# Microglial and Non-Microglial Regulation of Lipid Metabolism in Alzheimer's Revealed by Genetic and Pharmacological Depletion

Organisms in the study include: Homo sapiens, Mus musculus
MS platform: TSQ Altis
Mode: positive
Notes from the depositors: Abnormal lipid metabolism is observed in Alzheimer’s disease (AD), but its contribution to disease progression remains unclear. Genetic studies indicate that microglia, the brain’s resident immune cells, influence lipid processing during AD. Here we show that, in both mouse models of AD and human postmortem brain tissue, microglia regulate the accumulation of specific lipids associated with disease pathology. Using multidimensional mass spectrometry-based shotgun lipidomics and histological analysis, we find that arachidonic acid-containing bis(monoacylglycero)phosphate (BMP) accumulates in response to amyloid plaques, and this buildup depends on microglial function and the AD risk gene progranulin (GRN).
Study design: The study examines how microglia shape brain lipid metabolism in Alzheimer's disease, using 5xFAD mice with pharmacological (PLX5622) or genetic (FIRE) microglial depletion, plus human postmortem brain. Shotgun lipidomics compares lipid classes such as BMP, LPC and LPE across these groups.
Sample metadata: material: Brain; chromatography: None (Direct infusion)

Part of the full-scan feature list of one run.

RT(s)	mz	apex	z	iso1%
340	671.9	2.2e5	-	-
340	989.4	1.9e5	-	-
341	918.5	2.8e5	-	-
341	689.1	2.4e5	-	-
341	984.0	2.1e5	-	-
341	933.1	1.9e5	-	-
341	880.9	1.7e5	-	-
342	859.1	2.3e5	-	-
342	872.9	2.3e5	-	-
342	974.9	2.0e5	-	-
342	684.0	1.7e5	-	-
343	702.3	3.0e5	-	-
343	660.0	2.8e5	-	-
343	865.1	2.6e5	-	-
343	878.0	2.4e5	-	-
343	916.8	2.3e5	-	-
343	614.1	2.2e5	-	-
343	996.8	2.2e5	-	-
343	986.0	1.9e5	-	-
343	623.1	1.9e5	-	-
343	897.9	1.5e5	-	-
343	936.4	2.9e5	-	-
343	708.9	2.6e5	-	-
343	872.0	2.3e5	-	-
343	906.8	1.8e5	-	-
344	603.2	2.9e5	-	-
344	951.2	2.7e5	-	-
344	997.8	2.3e5	-	-
344	900.0	2.3e5	-	-
344	613.6	1.9e5	-	-
345	614.9	2.1e5	-	-
345	907.9	2.0e5	-	-
346	650.2	3.1e5	-	-
346	894.3	2.9e5	-	-
346	610.5	2.8e5	-	-
346	684.3	2.8e5	-	-
346	954.4	2.7e5	-	-
346	833.8	2.2e5	-	-
346	665.8	2.1e5	-	-
347	901.8	3.1e5	-	-
347	924.5	3.0e5	-	-
347	687.3	2.9e5	-	-
347	601.8	2.6e5	-	-
347	677.3	2.5e5	-	-
347	689.1	2.4e5	-	-
347	617.8	2.2e5	-	-
347	934.1	2.0e5	-	-
347	634.3	2.0e5	-	-
347	823.1	3.3e5	-	-
347	717.5	2.7e5	-	-
347	616.7	2.1e5	-	-
348	826.8	2.5e5	-	-
348	863.0	2.5e5	-	-
348	857.2	2.3e5	-	-
348	718.5	2.2e5	-	-
348	881.2	1.9e5	-	-
349	697.1	2.9e5	-	-
349	641.3	2.8e5	-	-
349	912.4	2.7e5	-	-
349	728.4	2.6e5	-	-
349	658.9	2.4e5	-	-
349	691.0	2.3e5	-	-
349	898.9	1.5e5	-	-
349	903.3	1.3e5	-	-
350	727.5	3.1e5	-	-
350	986.9	2.5e5	-	-
350	944.0	2.2e5	-	-
350	992.0	2.0e5	-	-
350	968.9	1.7e5	-	-
351	853.7	3.3e5	-	-
351	709.8	3.0e5	-	-
351	749.2	3.0e5	-	-
351	744.2	2.8e5	-	-
351	879.7	2.6e5	-	-
351	626.0	2.5e5	-	-
351	974.8	2.5e5	-	-
351	988.2	2.3e5	-	-
351	887.2	2.1e5	-	-
351	881.9	2.0e5	-	-
351	958.2	1.7e5	-	-
352	874.4	3.2e5	-	-
352	642.0	2.9e5	-	-
352	935.5	2.9e5	-	-
352	644.6	2.8e5	-	-
352	918.6	2.5e5	-	-
352	912.2	2.5e5	-	-
352	697.8	2.4e5	-	-
352	965.1	2.2e5	-	-
352	647.7	2.1e5	-	-
352	922.9	2.0e5	-	-
352	618.2	2.0e5	-	-
352	998.9	1.6e5	-	-
352	672.0	1.5e5	-	-
352	941.7	2.7e5	-	-
352	893.0	2.0e5	-	-
352	885.0	1.9e5	-	-
353	649.4	3.0e5	-	-
353	729.1	2.5e5	-	-
353	966.9	1.8e5	-	-
354	610.9	2.9e5	-	-
